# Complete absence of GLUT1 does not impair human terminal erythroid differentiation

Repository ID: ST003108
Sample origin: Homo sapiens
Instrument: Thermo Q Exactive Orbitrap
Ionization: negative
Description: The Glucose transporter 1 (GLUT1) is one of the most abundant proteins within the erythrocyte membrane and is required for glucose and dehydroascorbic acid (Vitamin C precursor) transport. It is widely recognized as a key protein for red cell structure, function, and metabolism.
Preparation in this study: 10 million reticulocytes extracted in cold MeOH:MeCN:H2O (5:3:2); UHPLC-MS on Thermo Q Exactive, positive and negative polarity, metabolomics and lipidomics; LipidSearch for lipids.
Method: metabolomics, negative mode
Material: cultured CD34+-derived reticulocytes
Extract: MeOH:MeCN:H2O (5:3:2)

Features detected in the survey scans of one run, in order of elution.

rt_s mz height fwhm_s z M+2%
4 188.0096 1.9e3 18 - -
4 346.0557 1.5e3 3 - -
4 266.9413 1.3e3 7 - -
5 134.9717 9.6e3 8 - -
5 230.0454 1.5e3 13 - -
5 314.9686 1.5e3 16 - -
5 164.9626 1.3e3 4 - -
5 118.9254 5.6e3 4 - -
5 326.9086 1.5e3 3 - -
7 894.1561 1.7e3 7 - -
7 298.0466 1.7e3 4 - -
7 304.9396 1.3e3 5 - -
7 145.0857 5.5e3 27 - -
7 99.0072 2.3e3 4 - -
7 231.0214 1.8e3 26 - -
7 216.0541 1.7e3 12 - -
7 157.0495 1.6e3 6 - -
7 581.1400 1.6e3 3 - -
7 99.0436 1.4e3 5 - -
8 99.9242 5.9e3 24 - -
8 132.9220 3.0e3 5 - -
8 206.8501 1.5e3 5 - -
8 236.8868 1.5e3 5 - -
8 157.0106 1.4e3 6 - -
8 140.0340 1.3e3 7 - -
8 240.0636 1.9e3 6 - -
9 101.9793 3.4e3 4 - -
9 368.8932 1.9e3 5 - -
9 246.8903 1.6e3 24 - -
9 184.9150 1.4e3 14 - -
9 641.1268 1.3e3 11 - -
9 88.0024 1.3e3 4 - -
10 160.0145 1.8e3 10 - -
10 227.1647 1.6e3 8 - -
10 668.1430 1.5e3 5 - -
10 204.9030 1.3e3 4 - -
10 159.9781 2.4e3 10 - -
10 99.0071 2.2e3 3 - -
10 108.0199 1.4e3 7 - -
11 162.9669 9.0e3 24 - -
11 178.9716 2.0e3 2 - -
11 258.9421 1.9e3 19 - -
11 91.0275 1.7e3 9 - -
11 147.0268 1.6e3 13 - -
11 167.0703 1.6e3 9 - -
11 186.9285 1.5e3 7 - -
11 208.0972 1.4e3 6 - -
11 225.1855 1.3e3 5 - -
11 96.9867 1.2e3 4 - -
11 191.1068 2.1e3 12 - -
11 156.9638 1.8e3 7 - -
11 893.1553 1.7e3 3 - -
11 672.1009 1.6e3 8 - -
11 176.8866 1.4e3 8 - -
11 140.9642 1.3e3 4 - -
11 190.8874 1.3e3 5 - -
11 288.9004 1.3e3 8 - -
12 210.8479 1.5e3 6 - -
12 151.0501 1.5e3 4 - -
12 90.0082 1.5e3 20 - -
13 125.0230 2.0e3 23 - -
13 212.8488 1.8e3 13 - -
13 186.9380 1.6e3 5 - -
13 168.9719 1.6e3 10 - -
13 149.0231 1.5e3 8 - -
13 194.9390 1.4e3 9 - -
13 156.9957 1.3e3 6 - -
14 194.9878 2.3e3 6 - -
14 99.0072 2.3e3 6 - -
14 115.0498 1.8e3 17 - -
14 83.0486 1.6e3 6 - -
14 112.0025 1.4e3 11 - -
14 153.0909 1.4e3 15 - -
14 199.0968 1.4e3 13 - -
14 110.0345 1.4e3 3 - -
14 134.9717 8.2e3 6 - -
14 118.9253 6.6e3 10 - -
14 163.0388 2.0e3 6 - -
14 152.9699 1.3e3 3 - -
15 84.9891 2.7e4 25 - -
15 96.9680 2.0e4 13 - -
15 115.0386 1.4e4 26 - -
15 92.9264 8.0e3 27 - -
15 213.1490 2.9e3 6 - -
15 180.9883 2.1e3 4 - -
15 156.9897 1.9e3 3 - -
15 150.0548 1.7e3 6 - -
15 300.9529 1.7e3 8 - -
15 166.9826 1.7e3 15 - -
15 211.1333 1.6e3 5 - -
15 144.0653 1.6e3 19 - -
15 136.8975 1.5e3 5 - -
15 90.9319 1.5e3 3 - -
15 107.0236 1.4e3 5 - -
15 125.0958 1.3e3 11 - -
15 130.0576 1.3e3 5 - -
15 158.8919 6.2e3 17 - -
15 122.0233 5.6e3 11 - -
15 730.1786 2.2e3 19 - -
15 123.0549 1.8e3 13 - -
15 125.0593 1.8e3 12 - -
15 138.9862 1.4e3 8 - -
15 389.0769 1.3e3 7 - -
16 656.1599 1.6e3 14 - -
16 132.9221 3.0e3 3 - -
16 155.0450 1.5e3 4 - -
16 164.0342 1.5e3 9 - -
16 248.9391 1.3e3 16 - -
17 114.9326 1.4e4 6 - -
17 668.1412 1.5e3 4 - -
17 286.9158 1.4e3 7 - -
17 141.0544 1.4e3 5 - -
17 161.0115 1.2e3 6 - -
18 132.0553 1.3e3 8 - -
18 346.0555 1.3e3 10 - -
18 200.8886 1.3e3 3 - -
18 100.9628 1.4e3 3 - -
19 134.9717 7.5e3 3 - -
19 118.9254 5.5e3 5 - -
19 128.0032 1.7e3 12 - -
19 189.0297 1.5e3 7 - -
19 416.8988 1.4e3 8 - -
21 132.9219 4.3e3 4 - -
21 241.1805 1.6e3 7 - -
21 157.0858 2.0e4 21 - -
21 236.8611 2.2e3 16 - -
21 129.0030 1.9e3 11 - -
21 136.8976 1.6e3 3 - -
21 261.0253 1.4e3 7 - -
21 167.0191 1.4e3 8 - -
21 184.9151 1.3e3 5 - -
21 190.8874 1.3e3 5 - -
22 158.9774 1.2e4 25 - -
22 109.0392 5.5e3 13 - -
22 298.0466 2.0e3 6 - -
22 99.0072 1.8e3 7 - -
22 266.9414 1.8e3 15 - -
22 142.0189 1.5e3 6 - -
22 201.1124 1.5e3 6 - -
22 328.9011 1.5e3 11 - -
22 288.8875 1.4e3 4 - -
22 176.8832 1.3e3 9 - -
22 152.8854 4.7e3 6 - -
22 212.8488 1.7e3 8 - -
22 731.1768 1.7e3 14 - -
22 523.0800 1.4e3 17 - -
22 134.9592 1.4e3 6 - -
22 378.9225 1.3e3 6 - -
23 240.9453 1.8e3 12 - -
23 389.0764 1.3e3 5 - -
23 894.1565 1.4e3 6 - -
23 163.0026 1.4e3 20 - -
23 174.8598 1.3e3 5 - -
24 804.1067 2.2e3 12 - -
24 141.0697 1.6e3 24 - -
24 175.8876 1.4e3 11 - -
24 266.8618 1.3e3 10 - -
24 96.9680 2.1e4 9 - -
24 115.0750 1.5e4 15 - -
24 91.0205 1.3e4 10 - -
24 72.0075 5.3e3 9 - -
24 88.0024 2.0e3 5 - -
24 108.0201 1.7e3 5 - -
24 187.1330 1.5e3 25 - -
24 145.9989 1.5e3 13 - -
24 200.9539 1.4e3 12 - -
24 314.9686 1.4e3 8 - -
24 146.9956 1.3e3 15 - -
24 241.0622 1.3e3 24 - -
25 117.0543 4.1e3 19 - -
25 140.9845 2.2e3 4 - -
25 803.1967 1.6e3 9 - -
25 672.1000 1.5e3 10 - -
25 118.9254 5.6e3 5 - -
25 115.0499 2.0e3 7 - -
25 91.0286 1.7e3 5 - -
25 113.9875 1.7e3 10 - -
25 211.1334 1.4e3 4 - -
25 157.0495 1.4e3 9 - -
26 230.0455 1.4e3 9 - -
26 216.0542 1.8e3 9 - -
26 131.0157 1.4e3 5 - -
26 111.0437 1.4e3 26 - -
26 97.0392 1.3e3 6 - -
27 893.1559 2.0e3 7 - -
27 144.0734 1.8e3 8 - -
27 128.0032 1.4e3 5 - -
27 78.9173 8.7e3 13 - -
27 177.9848 4.8e3 12 - -
27 217.0023 2.3e3 3 - -
27 684.1728 1.8e3 20 - -
27 164.0342 1.8e3 9 - -
27 85.0028 1.8e3 7 - -
27 224.9333 1.6e3 20 - -
27 125.0958 1.5e3 5 - -
28 159.1015 4.9e3 12 - -
28 196.9006 3.3e3 6 - -
28 83.0486 1.8e3 12 - -
28 805.1047 1.6e3 21 - -
28 281.2486 1.6e3 5 - -
